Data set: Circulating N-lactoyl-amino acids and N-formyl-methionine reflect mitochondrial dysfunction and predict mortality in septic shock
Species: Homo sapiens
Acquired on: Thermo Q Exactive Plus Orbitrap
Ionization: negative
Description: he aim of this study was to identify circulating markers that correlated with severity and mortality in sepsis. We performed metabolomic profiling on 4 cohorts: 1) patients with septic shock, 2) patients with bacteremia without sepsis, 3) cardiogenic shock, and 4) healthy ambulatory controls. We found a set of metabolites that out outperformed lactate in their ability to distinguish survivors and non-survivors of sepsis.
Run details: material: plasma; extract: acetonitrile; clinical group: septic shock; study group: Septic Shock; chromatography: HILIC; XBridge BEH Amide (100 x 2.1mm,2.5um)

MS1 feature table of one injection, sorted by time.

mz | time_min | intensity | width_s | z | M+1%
134.944 | 5.46 | 1.6e5 | 14 | - | -
293.919 | 5.46 | 1.5e5 | 12 | - | -
534.884 | 5.46 | 1.4e5 | 7 | - | -
748.851 | 5.46 | 1.4e5 | 7 | - | -
412.908 | 5.46 | 1.3e5 | 14 | - | -
644.800 | 5.46 | 1.2e5 | 16 | - | -
71.877 | 5.46 | 1.2e5 | 6 | - | -
171.067 | 5.46 | 1.1e5 | 5 | - | -
629.860 | 5.46 | 1.0e5 | 5 | - | -
340.927 | 5.46 | 9.7e4 | 12 | - | -
294.961 | 5.46 | 9.4e4 | 15 | - | -
314.931 | 5.46 | 9.1e4 | 13 | - | -
263.017 | 5.46 | 8.0e4 | 6 | - | -
394.859 | 5.46 | 7.9e4 | 7 | - | -
490.915 | 5.46 | 7.4e4 | 11 | - | -
127.077 | 5.46 | 6.7e4 | 7 | - | -
533.882 | 5.46 | 6.5e4 | 9 | - | -
686.811 | 5.48 | 1.2e6 | 8 | 1 | 18
335.930 | 5.48 | 1.1e6 | 12 | 1 | 10
452.902 | 5.48 | 8.8e5 | 13 | 1 | 12
744.853 | 5.48 | 8.0e5 | 8 | 1 | 20
784.788 | 5.48 | 6.1e5 | 8 | 1 | 22
433.906 | 5.48 | 5.9e5 | 9 | - | -
454.919 | 5.48 | 5.9e5 | 8 | 1 | 10
550.878 | 5.48 | 5.6e5 | 13 | 1 | 17
356.940 | 5.48 | 5.3e5 | 10 | - | -
552.896 | 5.48 | 3.8e5 | 8 | - | -
604.866 | 5.48 | 3.6e5 | 13 | - | -
648.854 | 5.48 | 3.4e5 | 12 | - | -
256.947 | 5.48 | 3.2e5 | 17 | - | -
394.878 | 5.48 | 2.8e5 | 17 | - | -
421.114 | 5.48 | 2.4e5 | 7 | - | -
882.765 | 5.48 | 2.2e5 | 8 | 1 | 39
214.956 | 5.48 | 2.1e5 | 16 | - | -
492.855 | 5.48 | 2.1e5 | 16 | - | -
650.852 | 5.48 | 1.7e5 | 14 | - | -
690.810 | 5.48 | 1.2e5 | 6 | - | -
980.742 | 5.48 | 1.2e5 | 7 | - | -
391.896 | 5.48 | 1.1e5 | 12 | - | -
435.905 | 5.48 | 1.1e5 | 10 | - | -
113.001 | 5.48 | 1.1e5 | 13 | - | -
630.902 | 5.48 | 9.2e4 | 10 | - | -
940.806 | 5.48 | 9.1e4 | 6 | - | -
592.831 | 5.48 | 8.9e4 | 5 | - | -
202.939 | 5.48 | 5.7e4 | 8 | - | -
534.924 | 5.48 | 5.6e4 | 6 | - | -
212.957 | 5.50 | 1.1e6 | 17 | - | -
97.977 | 5.50 | 5.7e5 | 14 | - | -
108.013 | 5.50 | 4.1e5 | 5 | - | -
205.989 | 5.50 | 3.9e5 | 5 | - | -
315.042 | 5.50 | 3.1e5 | 6 | - | -
531.883 | 5.50 | 2.3e5 | 8 | - | -
844.828 | 5.50 | 1.8e5 | 10 | - | -
122.960 | 5.50 | 1.0e5 | 12 | - | -
199.038 | 5.50 | 1.0e5 | 14 | - | -
285.086 | 5.50 | 1.0e5 | 6 | - | -
364.909 | 5.50 | 9.8e4 | 14 | - | -
438.905 | 5.50 | 9.5e4 | 9 | - | -
788.785 | 5.50 | 9.5e4 | 7 | - | -
522.907 | 5.50 | 9.5e4 | 12 | - | -
230.043 | 5.50 | 8.2e4 | 10 | - | -
228.028 | 5.52 | 6.9e5 | 6 | - | -
157.055 | 5.52 | 5.4e5 | 8 | - | -
157.003 | 5.52 | 4.7e5 | 13 | - | -
156.969 | 5.52 | 4.4e5 | 15 | - | -
158.069 | 5.52 | 4.3e5 | 6 | - | -
155.924 | 5.52 | 4.1e5 | 5 | - | -
237.953 | 5.52 | 3.4e5 | 13 | - | -
266.932 | 5.52 | 2.8e5 | 13 | - | -
173.082 | 5.52 | 2.6e5 | 5 | - | -
187.109 | 5.52 | 2.4e5 | 6 | - | -
290.089 | 5.52 | 2.1e5 | 6 | - | -
720.846 | 5.52 | 1.8e5 | 5 | - | -
171.006 | 5.52 | 1.3e5 | 12 | - | -
328.900 | 5.52 | 6.7e4 | 10 | - | -
223.062 | 5.53 | 1.2e6 | 6 | - | -
414.008 | 5.53 | 1.1e6 | 5 | - | -
514.995 | 5.53 | 8.9e5 | 3 | - | -
342.971 | 5.53 | 8.5e5 | 6 | - | -
172.012 | 5.53 | 8.4e5 | 6 | - | -
577.925 | 5.53 | 7.3e5 | 6 | - | -
319.041 | 5.53 | 7.2e5 | 5 | - | -
173.053 | 5.53 | 7.1e5 | 7 | - | -
511.985 | 5.53 | 6.9e5 | 5 | - | -
316.031 | 5.53 | 6.0e5 | 3 | - | -
678.912 | 5.53 | 5.9e5 | 5 | - | -
440.948 | 5.53 | 5.6e5 | 6 | - | -
191.007 | 5.53 | 5.4e5 | 6 | - | -
582.934 | 5.53 | 4.9e5 | 6 | - | -
169.002 | 5.53 | 4.3e5 | 6 | - | -
147.017 | 5.53 | 3.7e5 | 5 | - | -
538.925 | 5.53 | 3.6e5 | 5 | - | -
339.961 | 5.53 | 3.6e5 | 6 | - | -
175.012 | 5.53 | 3.5e5 | 6 | - | -
289.004 | 5.53 | 3.4e5 | 7 | - | -
170.043 | 5.53 | 3.2e5 | 6 | - | -
326.940 | 5.53 | 2.9e5 | 5 | - | -
170.033 | 5.53 | 2.9e5 | 6 | - | -
437.938 | 5.53 | 2.9e5 | 6 | - | -
579.924 | 5.53 | 2.7e5 | 6 | - | -
